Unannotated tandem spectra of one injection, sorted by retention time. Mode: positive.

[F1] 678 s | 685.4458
667.465:446 667.799:377
668.132:170 668.464:32
685.444:1000

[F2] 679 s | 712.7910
226.954:38 667.464:736
667.799:1000 668.135:709
668.467:385 668.803:114
669.136:50 686.475:37
687.138:38 687.482:40
709.502:53 710.001:50
710.818:389 711.154:463

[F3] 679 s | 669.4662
667.464:902 667.798:1000

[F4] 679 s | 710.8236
365.141:149 366.148:55
495.271:64 607.398:75
663.459:74 667.464:901
667.798:1000 668.134:598
668.466:258 668.799:79
686.823:75 707.501:94
708.505:68 710.818:281

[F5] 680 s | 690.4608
667.465:859 667.799:1000
668.133:639 668.468:316
668.801:104 669.137:33
686.447:28 686.811:36
687.147:63 687.453:189
687.814:25 688.455:45

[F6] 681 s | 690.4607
667.464:846 667.798:1000
668.133:637 668.466:317
668.801:119 669.136:29
686.447:38 686.811:68
687.145:126 687.454:270
687.814:42 688.149:22
688.454:44

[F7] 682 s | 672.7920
129.990:76 158.966:82
197.980:47 226.956:201
265.966:154 648.121:47
667.791:66 668.135:94
668.469:177 668.800:362
669.134:1000 669.471:533
669.802:211 672.792:236

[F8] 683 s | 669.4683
667.463:885 667.798:1000

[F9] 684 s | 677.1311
117.092:154 226.955:224
265.964:203 337.110:529
365.141:1000 366.143:249
371.246:155 389.257:245
409.272:182 447.300:341
505.341:273 563.383:214
621.424:314 677.132:988

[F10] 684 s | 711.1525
365.141:140 366.144:90
667.463:1000 667.797:941
668.131:596 668.466:256
686.136:106 686.472:199
686.812:651 687.146:862
687.483:379 687.812:122
709.494:110 711.154:556

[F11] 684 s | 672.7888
90.979:59 129.990:138
158.967:116 226.955:273
265.967:228 361.239:59
667.803:69 668.135:106
668.465:114 668.800:302
669.136:1000 669.468:637
669.801:185 672.794:263

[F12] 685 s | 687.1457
667.464:757 667.798:701
668.133:374 668.466:174
668.799:48 685.444:364
687.145:1000

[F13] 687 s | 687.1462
226.954:11 667.464:305
667.797:316 668.132:152
668.468:72 668.803:23
669.139:8 685.444:109
687.146:1000

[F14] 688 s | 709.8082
365.142:242 366.143:74
667.465:136 667.799:137
668.133:71 686.140:56
686.474:96 686.810:1000
687.145:994 687.480:801
687.816:325 688.151:98
688.484:48 707.497:98

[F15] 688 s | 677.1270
129.989:120 158.967:104
226.955:170 265.967:130
337.110:518 338.111:96
365.141:1000 366.144:208
380.251:76 409.272:141
447.300:148 467.320:94
621.428:79 677.129:782

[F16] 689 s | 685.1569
380.757:64 389.258:84
409.273:82 438.293:74
447.299:59 496.338:75
505.339:59 563.383:74
615.436:64 667.464:1000
667.797:723 668.129:257
668.464:69 683.420:138

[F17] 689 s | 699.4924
158.966:241 226.954:1000
362.932:107 389.251:88
409.272:104 438.294:138
447.297:100 467.317:71
496.340:83 505.341:99
563.385:92 677.128:95
679.470:103 696.482:66

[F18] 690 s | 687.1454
667.465:53 667.798:53
668.134:27 668.466:13
685.444:11 687.146:1000

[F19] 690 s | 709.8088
365.139:156 366.145:37
667.462:31 667.801:36
668.135:27 686.133:42
686.470:45 686.811:893
687.145:1000 687.480:661
687.813:359 688.146:132
688.479:40 707.497:69

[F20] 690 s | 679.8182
337.108:576 338.113:109
365.141:1000 366.144:240
380.250:127 389.256:84
409.274:119 438.290:132
447.299:81 467.318:108
676.794:488 677.130:499
677.462:379 677.799:165

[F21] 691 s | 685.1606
117.092:186 380.250:277
389.262:182 409.777:188
438.294:277 438.792:210
447.297:305 496.332:227
505.345:261 667.463:1000
667.795:966 668.131:189
679.463:276 683.412:251

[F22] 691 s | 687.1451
667.462:20 667.797:18
668.131:11 685.442:7
687.145:1000

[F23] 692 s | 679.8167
337.109:462 365.141:1000
366.143:249 380.250:109
389.254:104 409.273:122
438.293:119 467.316:132
496.338:96 525.357:101
676.793:273 677.129:318
677.463:301 677.800:100

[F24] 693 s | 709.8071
365.141:92 366.145:27
686.810:835 687.145:1000
687.479:672 687.813:372
688.147:165 688.482:39
707.499:36

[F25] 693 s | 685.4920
389.257:671 409.270:573
438.294:487 447.298:708
467.314:873 496.339:645
496.840:395 505.340:407
525.358:475 563.380:355
621.420:683 667.465:1000
667.799:964 679.462:362

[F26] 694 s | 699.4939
117.093:232 158.965:192
226.956:1000 313.205:187
389.256:325 409.273:205
447.297:302 467.315:240
505.338:251 563.388:224
621.427:340 679.464:336
680.464:168 696.482:177

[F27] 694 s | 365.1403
90.978:583 158.968:232
161.024:22 226.955:100
243.101:55 363.221:22
365.141:1000

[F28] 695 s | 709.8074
365.140:60 686.810:858
687.145:1000 687.479:683
687.813:352 688.147:128
688.481:42 706.493:30
707.503:27

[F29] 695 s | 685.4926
380.252:638 389.257:827
409.269:914 438.293:955
447.296:859 467.316:848
496.338:723 496.838:623
505.340:556 563.382:528
621.428:724 667.464:624
679.465:1000 681.903:530

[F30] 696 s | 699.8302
158.968:275 226.954:1000
362.934:207 380.252:162
389.256:322 409.272:205
438.291:246 447.297:387
467.315:224 505.337:282
563.381:280 621.426:378
679.467:359 696.812:188

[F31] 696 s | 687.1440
686.138:5 686.468:8
686.809:885 687.005:8
687.144:1000 687.478:666

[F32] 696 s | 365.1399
90.978:579 105.036:49
158.966:320 159.971:24
164.083:23 226.954:133
243.102:75 349.201:22
365.140:1000

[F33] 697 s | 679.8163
117.093:92 337.109:420
351.232:92 365.140:1000
366.143:179 380.250:95
389.256:147 409.271:178
438.292:167 447.295:131
467.315:186 467.813:83
496.336:103 525.359:142

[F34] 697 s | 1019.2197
158.968:7 175.136:6
226.955:23 362.931:12
795.558:6 853.591:6
989.701:8 1016.245:6
1016.705:6 1019.219:1000

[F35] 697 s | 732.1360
226.954:115 686.810:837
687.144:1000 687.478:635
687.812:389 688.146:161
688.470:34 705.822:40
706.156:41 706.487:60
706.824:41 729.573:36
730.164:396 730.501:434

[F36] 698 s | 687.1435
686.473:6 686.809:892
687.015:8 687.143:1000
687.478:685

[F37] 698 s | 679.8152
337.109:488 338.110:111
365.140:1000 366.144:237
380.252:142 389.255:85
409.273:131 438.292:208
447.295:108 467.314:163
496.338:131 496.837:86
505.340:90 525.357:95

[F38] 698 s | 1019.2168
99.083:9 117.092:6
157.102:5 226.955:34
362.930:9 430.912:5
474.948:6 566.902:7
853.591:5 1017.667:5
1019.219:1000

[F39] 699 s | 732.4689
226.954:92 265.969:41
686.809:845 687.144:1000
687.481:713 687.813:291
688.146:113 706.161:46
706.484:55 706.824:42
729.495:44 730.164:361
730.499:481 730.831:300

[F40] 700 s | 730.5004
226.953:70 686.810:927
687.145:1000 687.480:661
687.811:276 688.147:108
705.487:48 705.819:93
706.156:97 706.490:119
706.823:77 726.605:68
727.601:81 730.501:386

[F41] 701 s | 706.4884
158.966:31 226.954:79
365.140:46 686.809:986
687.144:1000 687.478:585
687.812:259 688.146:82
688.483:21 706.490:191

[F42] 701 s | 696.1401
117.094:274 226.955:382
380.248:253 389.254:417
409.272:283 438.290:351
447.295:482 467.312:240
496.335:274 505.339:431
563.380:585 621.420:518
679.461:581 696.140:1000

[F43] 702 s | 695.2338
226.953:857 389.252:493
409.270:524 447.296:871
467.309:556 496.333:488
505.339:602 563.377:475
621.421:610 679.466:940
691.801:854 692.139:1000
692.469:761 695.236:739

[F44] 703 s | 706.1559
158.966:46 226.954:160
365.139:64 686.808:934
687.143:1000 687.477:569
687.812:235 688.145:73
706.156:495

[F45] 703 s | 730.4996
686.810:955 687.143:1000
687.476:524 687.812:323
688.140:89 705.482:77
705.819:163 706.156:486
706.491:655 706.823:313
707.159:119 726.601:101
727.609:111 730.501:383

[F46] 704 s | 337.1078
132.988:28 135.004:39
335.186:138 337.108:1000

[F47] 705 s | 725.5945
226.953:55 685.436:54
686.809:128 687.146:71
687.484:51 687.808:45
705.478:49 705.818:115
706.155:546 706.489:436
706.826:262 707.154:114
723.998:69 725.597:1000

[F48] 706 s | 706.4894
90.978:13 158.966:34
226.954:112 365.138:55
366.142:12 686.809:558
687.142:578 687.478:315
687.809:144 688.143:44
688.482:12 706.489:1000

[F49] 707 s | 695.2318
117.092:259 216.926:454
226.953:1000 389.254:327
409.274:324 438.296:274
447.293:366 467.311:318
505.336:349 621.425:367
629.458:416 679.468:516
692.471:373 695.235:769

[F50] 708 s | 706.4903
90.979:10 158.967:16
226.953:61 227.956:6
362.925:7 365.139:41
467.314:8 686.809:246
687.144:276 687.479:152
687.813:51 688.145:25
688.486:6 706.491:1000

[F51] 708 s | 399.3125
85.999:24 90.975:20
129.989:113 158.963:23
261.111:24 311.302:20
397.304:28 399.311:1000

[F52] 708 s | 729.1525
686.811:214 687.142:169
687.480:126 705.489:67
705.820:62 706.156:911
706.490:1000 706.824:665
707.159:319 707.494:104
707.830:59 725.593:422
726.597:398 727.603:101

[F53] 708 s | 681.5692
337.108:400 338.112:118
351.232:35 365.139:779
366.143:199 380.248:70
389.256:66 409.271:79
438.293:75 467.313:87
496.334:66 525.350:53
679.463:60 681.568:1000

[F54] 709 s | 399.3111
90.976:37 129.989:119
158.964:21 379.332:18
396.459:18 397.297:26
399.311:1000

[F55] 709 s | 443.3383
158.967:40 179.067:47
259.035:35 315.098:59
333.108:41 389.172:48
441.333:54 443.338:1000

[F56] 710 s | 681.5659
337.109:412 338.111:97
351.232:47 365.139:1000
366.143:230 380.251:41
389.254:33 409.270:41
438.296:68 447.299:41
467.310:73 496.336:41
679.465:60 681.569:950

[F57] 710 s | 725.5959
686.814:21 705.483:36
705.824:34 706.154:839
706.490:1000 706.825:490
707.156:227 707.491:88
707.828:22 724.004:32
725.595:528

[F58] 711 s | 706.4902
158.966:10 226.953:26
365.140:17 686.808:51
687.141:48 687.478:27
687.811:12 706.490:1000

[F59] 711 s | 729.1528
686.808:37 687.145:43
687.473:24 705.819:40
706.156:881 706.489:1000
706.824:660 707.158:317
707.492:122 707.825:43
725.501:22 725.592:201
726.597:159 727.603:42

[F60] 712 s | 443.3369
90.977:89 129.989:48
179.072:43 259.038:38
315.098:57 333.108:39
389.169:71 441.323:30
443.338:1000

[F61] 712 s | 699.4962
158.965:204 226.953:1000
362.931:90 380.248:83
389.256:75 409.271:134
438.297:121 447.291:121
467.312:148 525.361:108
679.465:77 696.137:140
696.475:247 696.806:134

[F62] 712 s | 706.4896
158.966:6 226.954:20
365.139:10 686.808:18
687.142:21 687.477:13
706.489:1000

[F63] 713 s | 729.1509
706.049:23 706.155:935
706.489:1000 706.824:697
707.159:357 707.495:134
707.825:43 725.596:107
726.598:105 727.599:26

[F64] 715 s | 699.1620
158.967:215 226.954:1000
362.926:134 380.248:186
409.271:156 438.293:199
467.314:189 496.336:130
525.353:110 695.480:135
695.739:109 696.137:189
696.478:131 696.810:114

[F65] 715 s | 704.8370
158.966:174 226.954:1000
294.941:88 362.930:155
365.138:198 409.269:103
438.288:82 447.295:69
467.312:81 496.331:78
686.813:168 687.142:126
687.477:87 701.214:69

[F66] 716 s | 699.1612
158.966:256 226.953:1000
351.230:114 362.927:99
380.250:164 389.253:123
409.271:242 438.291:172
438.793:109 447.293:97
467.313:172 496.331:133
525.858:100 696.466:101

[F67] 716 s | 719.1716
226.953:810 380.249:444
389.254:635 409.272:594
438.289:707 447.296:812
467.314:451 496.333:511
505.340:669 563.379:592
621.421:648 679.468:817
715.820:1000 716.157:783

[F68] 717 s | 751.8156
158.968:51 226.952:104
703.526:110 704.527:43
706.154:1000 706.362:30
706.489:933 706.826:652
707.157:333 707.493:128
707.822:73 749.509:332
749.845:299 750.182:282

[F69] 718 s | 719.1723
226.954:984 389.255:964
409.272:646 438.292:761
447.295:902 467.813:551
496.334:489 505.334:648
563.380:526 621.423:747
679.464:971 715.487:665
715.822:1000 716.155:853

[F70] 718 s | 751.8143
226.955:54 703.527:93
704.528:42 706.152:760
706.489:1000 706.823:674
707.156:341 707.490:121
707.833:38 725.834:40
749.509:253 749.840:304
749.959:37 750.176:253

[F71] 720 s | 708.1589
706.153:831 706.488:1000

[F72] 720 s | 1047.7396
158.964:44 226.953:101
265.960:20 362.925:23
401.943:16 430.918:41
1047.732:1000

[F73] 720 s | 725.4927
706.154:888 706.489:1000
706.822:564 707.157:270
707.491:87 707.829:25
725.500:78

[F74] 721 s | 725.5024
706.154:973 706.489:1000
706.824:633 707.159:280
707.494:76 725.500:112

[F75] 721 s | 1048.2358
90.978:20 226.955:92
265.968:14 337.105:15
430.921:30 702.873:17
706.471:15 1048.236:1000

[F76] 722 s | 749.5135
226.953:67 703.528:186
704.536:100 706.155:965
706.489:1000 706.824:694
707.158:299 707.498:99
707.826:45 724.834:62
725.170:85 725.497:77
725.837:116 749.508:197

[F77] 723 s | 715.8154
117.092:321 175.135:245
226.953:295 389.252:328
409.268:389 438.295:347
447.296:508 467.312:402
496.334:329 505.338:313
563.379:341 621.421:395
679.463:510 715.820:1000

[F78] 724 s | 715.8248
117.092:298 226.952:339
380.249:263 389.253:331
409.270:338 438.291:248
447.293:579 467.311:293
496.330:270 505.335:320
563.378:360 621.417:320
679.461:500 715.821:1000

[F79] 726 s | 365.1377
90.977:997 105.033:48
158.964:602 226.955:191
243.101:52 365.138:1000

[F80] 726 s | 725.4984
706.153:911 706.487:1000
706.821:591 707.157:269
707.489:87 707.818:25
725.499:279

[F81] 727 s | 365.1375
90.977:1000 158.965:637
184.890:36 226.952:246
228.956:39 243.100:50
365.138:663

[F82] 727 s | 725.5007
706.153:882 706.487:1000
706.823:581 707.156:207
707.492:85 725.499:310

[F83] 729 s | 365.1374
90.977:1000 91.979:22
158.966:652 159.968:36
226.953:323 243.102:28
365.138:334

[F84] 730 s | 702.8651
90.977:67 158.965:207
226.953:1000 227.957:41
294.940:51 362.927:160
430.915:76

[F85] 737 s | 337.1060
84.960:135 140.917:64
158.928:234 176.940:154
186.924:130 194.949:237
204.935:151 214.918:156
215.024:51 222.943:129
232.930:330 250.939:572
335.186:89 337.105:1000

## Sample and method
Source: Homo sapiens
Acquired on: impact
Run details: clinical group: healthy; extract: methanol-water (1:1); material: feces; method: C18 reverse phase, positive ESI, Bruker Maxis Impact
Title: SEED Grants - - Fecal
